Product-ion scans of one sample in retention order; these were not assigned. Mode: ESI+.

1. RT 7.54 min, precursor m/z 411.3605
{207.0544, 0.19}
{283.2015, 0.11}
{334.1610, 0.11}
{349.2083, 0.48}
{350.3165, 0.16}
{365.0971, 0.13}
{375.0461, 0.12}
{392.1663, 0.19}
{393.1928, 1.00}
{394.2169, 0.18}

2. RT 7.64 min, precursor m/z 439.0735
{233.0776, 0.33}
{251.1098, 1.00}
{252.0662, 0.18}
{401.1094, 0.38}
{402.1406, 0.12}
{403.1530, 0.50}
{411.2272, 0.15}
{419.1746, 0.48}
{421.1801, 0.61}
{422.1940, 0.14}

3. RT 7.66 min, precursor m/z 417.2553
{134.0935, 0.06}
{219.0813, 0.11}
{282.0771, 0.03}
{302.0870, 0.31}
{303.1219, 0.12}
{304.1042, 1.00}
{305.1389, 0.10}
{312.1246, 0.21}
{313.1471, 0.06}
{360.1809, 0.04}

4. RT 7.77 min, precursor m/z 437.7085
{139.0743, 0.54}
{233.1474, 0.19}
{251.0512, 1.00}
{252.0374, 0.16}
{401.1741, 0.72}
{403.1390, 0.76}
{405.1259, 0.16}
{411.2377, 0.17}
{419.1383, 0.59}
{421.1467, 0.40}

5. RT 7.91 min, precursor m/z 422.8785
{137.1305, 0.22}
{187.0010, 0.22}
{243.1111, 1.00}
{347.0248, 0.31}
{351.1295, 0.26}
{353.1774, 0.25}
{377.1973, 0.21}
{403.2333, 0.66}
{404.2144, 0.25}
{405.1541, 0.56}

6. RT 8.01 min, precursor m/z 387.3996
{163.0415, 0.04}
{237.0113, 0.32}
{341.1730, 1.00}
{342.1638, 0.20}
{343.1266, 0.03}
{369.1657, 0.07}

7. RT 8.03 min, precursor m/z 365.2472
{179.0643, 0.16}
{187.0808, 0.16}
{197.0475, 1.00}
{215.0399, 0.57}
{223.0513, 0.26}
{241.0313, 0.26}
{311.1240, 0.16}
{329.1481, 0.98}
{330.1510, 0.15}
{347.1381, 0.87}

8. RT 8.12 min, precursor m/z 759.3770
{254.0836, 0.20}
{255.0936, 0.03}
{391.1005, 1.00}
{392.0962, 0.19}

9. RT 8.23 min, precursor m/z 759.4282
{254.0661, 0.20}
{391.0885, 1.00}
{392.1175, 0.24}

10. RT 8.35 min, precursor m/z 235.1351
{147.1636, 0.41}
{157.0802, 0.38}
{159.1014, 1.00}
{175.1047, 0.62}
{185.0984, 0.68}
{189.0846, 0.91}
{191.0831, 0.62}
{193.1378, 0.41}
{203.0575, 0.63}
{207.1134, 0.42}

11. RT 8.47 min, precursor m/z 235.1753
{157.0571, 0.38}
{159.1068, 1.00}
{175.1139, 0.52}
{176.0819, 0.27}
{179.1081, 0.28}
{185.0853, 0.38}
{189.1053, 0.68}
{191.1328, 0.53}
{203.0514, 0.44}
{207.0580, 0.29}

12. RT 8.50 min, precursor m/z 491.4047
{257.0828, 1.00}
{258.0554, 0.14}
{415.1587, 0.22}
{416.2456, 0.10}
{454.2628, 0.16}
{455.1930, 0.21}
{472.1724, 0.26}
{473.1339, 0.32}
{474.2316, 0.21}
{475.1927, 0.11}

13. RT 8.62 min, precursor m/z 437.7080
{303.0703, 0.33}
{349.1093, 0.24}
{367.1225, 0.33}
{393.0856, 0.35}
{401.1851, 0.56}
{403.1718, 0.78}
{418.2130, 0.30}
{419.1541, 0.71}
{420.2012, 0.38}
{421.2252, 1.00}

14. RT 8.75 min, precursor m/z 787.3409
{268.0969, 0.14}
{405.1617, 0.36}
{437.1949, 1.00}
{438.1208, 0.29}
{439.1657, 0.24}
{555.0374, 0.13}
{749.2010, 0.12}
{767.3352, 0.20}
{768.2178, 0.13}
{769.3519, 0.19}

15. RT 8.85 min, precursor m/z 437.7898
{229.0598, 0.15}
{303.0646, 0.44}
{305.1717, 0.15}
{307.0962, 0.20}
{323.1198, 0.16}
{401.1981, 0.31}
{403.1765, 0.51}
{409.2240, 0.13}
{419.2100, 0.51}
{421.2103, 1.00}

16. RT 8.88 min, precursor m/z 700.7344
{307.1532, 0.28}
{335.1958, 0.28}
{418.2420, 0.39}
{464.1973, 0.47}
{465.2693, 0.27}
{480.2182, 1.00}
{560.3082, 0.38}
{656.4134, 0.27}
{673.4295, 0.64}
{683.3187, 0.69}

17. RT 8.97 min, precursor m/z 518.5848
{184.0370, 1.00}
{185.0148, 0.05}
{500.2798, 0.80}
{501.2497, 0.25}

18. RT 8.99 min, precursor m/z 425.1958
{171.0963, 0.23}
{249.1594, 0.10}
{319.1674, 0.16}
{337.2051, 0.10}
{367.2271, 0.13}
{389.2322, 1.00}
{390.2524, 0.23}
{405.2380, 0.17}
{407.2350, 0.42}
{408.2468, 0.11}

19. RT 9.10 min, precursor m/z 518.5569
{184.0353, 0.97}
{185.0164, 0.05}
{457.1081, 0.04}
{465.2027, 0.07}
{483.2776, 0.07}
{487.3454, 0.20}
{488.2359, 0.04}
{499.2024, 0.12}
{500.2655, 1.00}
{501.2350, 0.30}

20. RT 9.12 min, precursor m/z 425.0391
{171.0645, 0.20}
{225.1006, 0.09}
{249.1573, 0.10}
{305.1581, 0.09}
{319.1873, 0.16}
{389.2213, 1.00}
{390.2639, 0.09}
{405.2429, 0.43}
{406.2551, 0.13}
{407.2099, 0.48}

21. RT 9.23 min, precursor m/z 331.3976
{149.1476, 0.07}
{189.1090, 0.11}
{191.0639, 0.11}
{221.0178, 0.07}
{243.0419, 0.07}
{253.1301, 0.08}
{271.0678, 0.07}
{295.1886, 0.66}
{313.1619, 1.00}
{314.1654, 0.09}

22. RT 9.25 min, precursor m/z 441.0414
{299.0512, 0.19}
{395.2288, 0.19}
{403.2245, 0.69}
{404.2280, 0.18}
{405.2357, 0.29}
{411.2788, 0.17}
{421.2457, 1.00}
{422.2318, 0.43}
{423.1994, 0.96}
{424.2109, 0.21}

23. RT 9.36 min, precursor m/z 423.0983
{159.0570, 0.12}
{174.0645, 0.13}
{187.0161, 1.00}
{188.0313, 0.12}
{193.0909, 0.07}
{235.1147, 0.25}
{236.1254, 0.07}
{237.1479, 0.12}
{249.1370, 0.16}

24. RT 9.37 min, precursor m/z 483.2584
{159.0573, 0.03}
{187.0420, 0.30}
{188.0381, 0.03}
{295.0980, 0.11}
{297.0677, 1.00}
{298.0599, 0.15}

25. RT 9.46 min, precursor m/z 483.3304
{187.0288, 0.20}
{295.0735, 0.12}
{296.0959, 0.04}
{297.1010, 1.00}
{298.0869, 0.14}

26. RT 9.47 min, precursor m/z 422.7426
{123.0987, 0.23}
{187.0346, 0.42}
{235.0558, 1.00}
{236.1089, 0.18}
{237.1390, 0.10}
{239.0475, 0.12}
{249.1137, 0.19}
{299.0677, 0.38}
{299.9917, 0.10}
{403.2568, 0.15}

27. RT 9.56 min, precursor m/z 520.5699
{184.0477, 1.00}
{185.0630, 0.06}
{502.2718, 0.87}
{503.2431, 0.22}

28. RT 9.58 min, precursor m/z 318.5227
{264.2738, 0.03}
{265.2383, 0.10}
{270.2190, 0.03}
{282.2621, 0.57}
{283.2776, 0.11}
{300.2545, 1.00}
{301.2618, 0.19}

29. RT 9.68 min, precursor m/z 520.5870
{184.0326, 0.34}
{185.0202, 0.03}
{502.2995, 1.00}
{503.2655, 0.27}
{504.3448, 0.07}

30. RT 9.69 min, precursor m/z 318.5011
{253.2702, 0.03}
{264.2784, 0.04}
{265.1908, 0.06}
{270.2457, 0.06}
{282.2619, 0.57}
{283.2448, 0.10}
{300.2672, 1.00}
{301.2515, 0.18}

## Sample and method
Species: Fungi
Instrument: amaZon X
Preparation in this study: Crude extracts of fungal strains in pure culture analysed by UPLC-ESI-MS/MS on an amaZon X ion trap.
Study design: Crude extracts of many fungal strains isolated from plant root endosphere were profiled by UPLC-ESI-MS/MS for chemotaxonomy. Each run is a different strain in pure culture.
Method: UPLC-ESI-MS/MS, amaZon X
Material: crude extract of pure fungal culture
Setting: root endosphere isolate
Dataset: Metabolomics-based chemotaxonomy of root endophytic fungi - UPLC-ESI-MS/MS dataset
